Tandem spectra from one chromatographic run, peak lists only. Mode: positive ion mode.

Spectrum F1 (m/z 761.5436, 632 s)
81.072 : 1%, 95.087 : 2%, 109.099 : 2%, 123.116 : 2%, 137.132 : 1%, 155.015 : 1%, 183.039 : 4%, 184.073 : 20%, 185.076 : 1%, 239.235 : 5%, 245.227 : 1%, 263.237 : 4%, 313.271 : 5%, 337.165 : 2%, 337.272 : 3%, 338.169 : 1%, 339.161 : 4%, 421.269 : 1%, 573.488 : 7%, 574.492 : 3%, 575.503 : 100%, 576.396 : 1%, 576.507 : 37%, 577.507 : 8%, 578.517 : 1%, 617.559 : 2%, 758.575 : 3%, 759.578 : 1%

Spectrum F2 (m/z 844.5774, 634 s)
124.087 : 4%, 133.087 : 2%, 144.073 : 2%, 157.098 : 2%, 184.073 : 2%, 186.126 : 2%, 233.178 : 3%, 270.902 : 3%, 337.170 : 1%, 389.255 : 3%, 505.334 : 2%, 512.198 : 2%, 524.221 : 3%, 534.197 : 3%, 552.226 : 2%, 563.374 : 3%, 575.500 : 4%, 576.510 : 2%, 597.492 : 6%, 598.496 : 2%, 599.500 : 2%, 679.458 : 2%, 737.510 : 2%, 795.554 : 2%, 796.425 : 2%, 842.600 : 2%, 844.582 : 100%

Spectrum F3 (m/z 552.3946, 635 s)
117.094 : 5%, 282.282 : 7%, 549.492 : 7%, 550.631 : 45%, 552.391 : 100%

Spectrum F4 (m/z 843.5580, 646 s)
87.046 : 4%, 124.083 : 4%, 157.123 : 2%, 229.146 : 2%, 359.208 : 2%, 417.249 : 4%, 475.287 : 4%, 524.236 : 2%, 533.333 : 5%, 534.337 : 2%, 575.501 : 4%, 576.511 : 2%, 591.363 : 4%, 592.377 : 2%, 597.490 : 5%, 598.491 : 3%, 599.503 : 7%, 600.506 : 2%, 601.511 : 2%, 649.415 : 3%, 707.449 : 2%, 765.477 : 2%, 821.064 : 2%, 821.554 : 2%, 823.543 : 2%, 841.070 : 2%, 841.585 : 2%, 843.555 : 100%

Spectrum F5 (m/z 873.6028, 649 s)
117.090 : 3%, 157.100 : 2%, 186.122 : 2%, 331.229 : 2%, 389.257 : 3%, 447.287 : 3%, 505.334 : 4%, 533.267 : 3%, 534.261 : 2%, 563.375 : 4%, 592.265 : 4%, 593.272 : 16%, 594.273 : 5%, 597.490 : 2%, 621.420 : 4%, 795.548 : 3%, 853.587 : 2%, 871.446 : 3%, 871.579 : 16%, 873.603 : 100%

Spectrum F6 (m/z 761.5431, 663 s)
97.099 : 1%, 109.099 : 1%, 123.118 : 3%, 135.116 : 1%, 137.133 : 1%, 149.132 : 2%, 164.008 : 2%, 183.041 : 6%, 184.073 : 6%, 239.237 : 4%, 263.236 : 3%, 264.237 : 2%, 313.273 : 6%, 337.169 : 3%, 337.272 : 2%, 338.173 : 3%, 339.162 : 7%, 340.153 : 2%, 341.162 : 1%, 421.270 : 1%, 573.489 : 6%, 574.494 : 2%, 575.504 : 100%, 576.509 : 35%, 577.509 : 10%, 578.524 : 2%, 621.483 : 1%, 759.431 : 1%

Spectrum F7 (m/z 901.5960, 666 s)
115.075 : 2%, 117.091 : 2%, 200.122 : 4%, 417.241 : 4%, 475.286 : 5%, 533.331 : 3%, 575.514 : 2%, 591.377 : 6%, 631.418 : 2%, 649.409 : 6%, 707.461 : 5%, 708.456 : 3%, 765.490 : 3%, 815.051 : 2%, 823.547 : 4%, 881.570 : 3%, 899.120 : 4%, 899.635 : 3%, 901.596 : 100%

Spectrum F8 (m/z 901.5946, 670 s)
87.046 : 2%, 99.081 : 2%, 115.077 : 2%, 200.120 : 2%, 203.129 : 2%, 417.243 : 2%, 475.284 : 4%, 533.327 : 3%, 575.502 : 2%, 591.370 : 4%, 649.408 : 3%, 650.412 : 2%, 707.454 : 4%, 708.466 : 2%, 765.502 : 2%, 824.543 : 2%, 878.591 : 2%, 879.108 : 2%, 899.123 : 2%, 899.619 : 6%, 901.599 : 100%

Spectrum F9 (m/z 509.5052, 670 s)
226.211 : 8%, 253.261 : 15%, 254.249 : 89%, 255.251 : 18%, 271.273 : 11%, 281.295 : 15%, 282.279 : 100%, 283.287 : 22%, 299.303 : 15%, 300.310 : 7%, 310.309 : 6%, 506.564 : 6%, 507.325 : 12%, 507.556 : 5%, 509.501 : 7%

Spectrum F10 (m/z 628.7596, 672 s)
389.251 : 4%, 447.290 : 5%, 496.329 : 4%, 505.343 : 5%, 564.383 : 4%, 625.302 : 6%, 628.761 : 100%

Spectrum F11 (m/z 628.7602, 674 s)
117.089 : 4%, 380.250 : 5%, 389.246 : 5%, 447.293 : 3%, 496.349 : 3%, 505.329 : 4%, 563.372 : 4%, 625.390 : 3%, 628.760 : 100%

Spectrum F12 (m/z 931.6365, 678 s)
87.046 : 3%, 157.122 : 4%, 200.121 : 2%, 229.145 : 3%, 359.204 : 2%, 417.245 : 3%, 475.286 : 3%, 533.333 : 4%, 591.374 : 3%, 592.382 : 2%, 649.423 : 2%, 707.461 : 3%, 708.459 : 2%, 823.527 : 2%, 824.545 : 2%, 928.151 : 3%, 928.639 : 3%, 929.167 : 2%, 931.631 : 100%

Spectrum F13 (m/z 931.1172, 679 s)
87.045 : 3%, 200.119 : 3%, 235.162 : 2%, 359.210 : 4%, 417.240 : 2%, 475.290 : 4%, 533.333 : 4%, 591.368 : 6%, 592.372 : 2%, 649.419 : 6%, 650.424 : 2%, 707.453 : 5%, 765.503 : 3%, 823.547 : 2%, 881.587 : 3%, 882.602 : 2%, 928.141 : 3%, 928.648 : 2%, 929.144 : 4%, 931.121 : 100%

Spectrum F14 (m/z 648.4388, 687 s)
264.269 : 6%, 313.203 : 3%, 400.263 : 2%, 447.293 : 2%, 496.325 : 4%, 505.336 : 3%, 645.396 : 2%, 645.486 : 3%, 648.439 : 100%

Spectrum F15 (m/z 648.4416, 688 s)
264.267 : 3%, 282.275 : 2%, 337.106 : 4%, 505.332 : 3%, 563.370 : 2%, 621.407 : 2%, 646.447 : 2%, 648.440 : 100%

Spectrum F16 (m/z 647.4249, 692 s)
264.268 : 15%, 380.747 : 7%, 389.250 : 14%, 409.272 : 8%, 467.303 : 7%, 632.429 : 10%, 632.768 : 10%, 647.428 : 100%

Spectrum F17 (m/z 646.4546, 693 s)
264.262 : 40%, 389.252 : 41%, 447.292 : 44%, 452.284 : 31%, 496.324 : 36%, 612.411 : 41%, 643.424 : 31%, 644.104 : 49%, 646.461 : 100%

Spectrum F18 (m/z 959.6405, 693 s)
115.076 : 2%, 316.202 : 3%, 417.244 : 3%, 475.290 : 3%, 591.375 : 3%, 649.413 : 5%, 707.458 : 2%, 765.493 : 4%, 957.173 : 2%, 957.664 : 3%, 959.637 : 100%

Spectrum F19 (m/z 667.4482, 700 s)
666.771 : 45%, 667.108 : 41%, 667.451 : 100%, 667.786 : 92%, 667.924 : 4%

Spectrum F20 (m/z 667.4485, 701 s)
371.240 : 3%, 409.266 : 3%, 563.387 : 3%, 651.775 : 3%, 665.534 : 3%, 667.448 : 100%

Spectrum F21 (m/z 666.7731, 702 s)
186.123 : 8%, 223.110 : 5%, 651.441 : 5%, 651.772 : 13%, 663.463 : 6%, 664.484 : 5%, 666.768 : 100%

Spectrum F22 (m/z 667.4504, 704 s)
87.045 : 2%, 380.244 : 3%, 400.256 : 2%, 409.262 : 2%, 438.283 : 2%, 447.283 : 2%, 452.794 : 2%, 467.305 : 2%, 496.330 : 2%, 525.353 : 2%, 563.369 : 2%, 621.418 : 2%, 651.424 : 3%, 651.767 : 3%, 667.452 : 100%

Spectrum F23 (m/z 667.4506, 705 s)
175.129 : 2%, 215.149 : 1%, 331.207 : 1%, 380.240 : 3%, 389.250 : 2%, 438.292 : 2%, 447.290 : 3%, 467.812 : 2%, 525.352 : 1%, 651.432 : 2%, 651.773 : 2%, 664.425 : 1%, 667.452 : 100%

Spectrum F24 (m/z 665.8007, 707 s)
157.098 : 43%, 439.207 : 52%, 467.304 : 43%, 496.269 : 53%, 505.332 : 49%, 525.334 : 44%, 608.393 : 43%, 651.433 : 61%, 651.779 : 44%, 662.776 : 46%, 663.115 : 100%, 663.452 : 60%

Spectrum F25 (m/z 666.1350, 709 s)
383.143 : 9%, 439.203 : 46%, 440.205 : 13%, 447.291 : 14%, 495.267 : 100%, 496.272 : 34%, 497.270 : 11%, 505.335 : 10%, 551.328 : 75%, 552.333 : 33%, 563.372 : 9%, 607.390 : 42%, 608.394 : 27%, 609.397 : 7%, 652.107 : 8%, 663.462 : 26%, 664.458 : 20%

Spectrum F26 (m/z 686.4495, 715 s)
649.412 : 5%, 670.786 : 7%, 671.118 : 8%, 686.450 : 100%

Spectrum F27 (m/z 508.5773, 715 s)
506.566 : 20%, 508.582 : 100%

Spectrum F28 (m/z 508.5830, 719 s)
506.563 : 19%, 508.580 : 100%

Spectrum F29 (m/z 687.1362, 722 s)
380.750 : 2%, 438.290 : 2%, 438.781 : 2%, 447.292 : 2%, 467.314 : 2%, 496.330 : 2%, 621.420 : 2%, 685.363 : 2%, 685.440 : 14%, 687.136 : 100%

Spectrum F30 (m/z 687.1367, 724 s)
313.201 : 2%, 331.210 : 2%, 380.245 : 2%, 409.265 : 3%, 447.289 : 2%, 685.439 : 12%, 687.135 : 100%

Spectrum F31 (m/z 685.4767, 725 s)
389.254 : 65%, 438.285 : 100%, 447.295 : 64%, 505.334 : 63%, 554.360 : 58%, 612.930 : 54%, 670.764 : 48%, 683.449 : 90%

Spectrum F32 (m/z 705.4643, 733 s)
183.039 : 6%, 293.205 : 8%, 321.238 : 10%, 575.503 : 11%, 576.510 : 56%, 577.516 : 17%, 591.372 : 8%, 615.500 : 10%, 641.524 : 7%, 690.139 : 6%, 690.466 : 12%, 690.811 : 6%, 703.549 : 87%, 705.467 : 100%

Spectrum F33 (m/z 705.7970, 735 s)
95.085 : 6%, 148.995 : 5%, 575.493 : 5%, 576.507 : 31%, 577.518 : 20%, 690.124 : 9%, 703.545 : 53%, 705.799 : 100%

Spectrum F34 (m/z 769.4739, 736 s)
148.997 : 3%, 170.983 : 5%, 195.005 : 3%, 325.211 : 15%, 327.228 : 3%, 467.258 : 11%, 489.237 : 17%, 575.502 : 3%, 767.459 : 10%, 769.475 : 100%

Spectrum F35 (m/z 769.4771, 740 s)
170.979 : 3%, 195.001 : 6%, 323.193 : 3%, 325.214 : 14%, 326.219 : 3%, 327.221 : 3%, 467.249 : 11%, 468.265 : 3%, 469.264 : 2%, 489.233 : 15%, 490.242 : 3%, 491.246 : 2%, 599.507 : 2%, 767.454 : 7%, 769.475 : 100%

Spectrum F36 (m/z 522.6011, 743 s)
270.316 : 4%, 520.580 : 24%, 522.598 : 100%

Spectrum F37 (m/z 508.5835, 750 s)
506.566 : 14%, 508.584 : 100%

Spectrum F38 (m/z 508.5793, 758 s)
506.565 : 13%, 508.581 : 100%

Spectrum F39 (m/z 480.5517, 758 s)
480.551 : 100%

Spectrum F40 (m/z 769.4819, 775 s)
170.980 : 5%, 195.004 : 17%, 325.208 : 14%, 329.250 : 7%, 465.247 : 6%, 467.252 : 11%, 487.221 : 10%, 489.235 : 14%, 767.459 : 14%, 769.478 : 100%

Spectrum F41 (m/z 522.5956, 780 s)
519.572 : 4%, 520.577 : 17%, 522.601 : 100%

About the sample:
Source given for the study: food metagenome
Acquired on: maXis
Food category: food_source_plant
Method: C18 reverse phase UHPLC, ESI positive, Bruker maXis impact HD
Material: Carrots_cooked_NS_as_to_form_fat_added_in_cooking
Setting: solid material, frozen
Extract: ethanol-water (19:1)
Dataset: GFOP - Food - Beverage - Data set 1
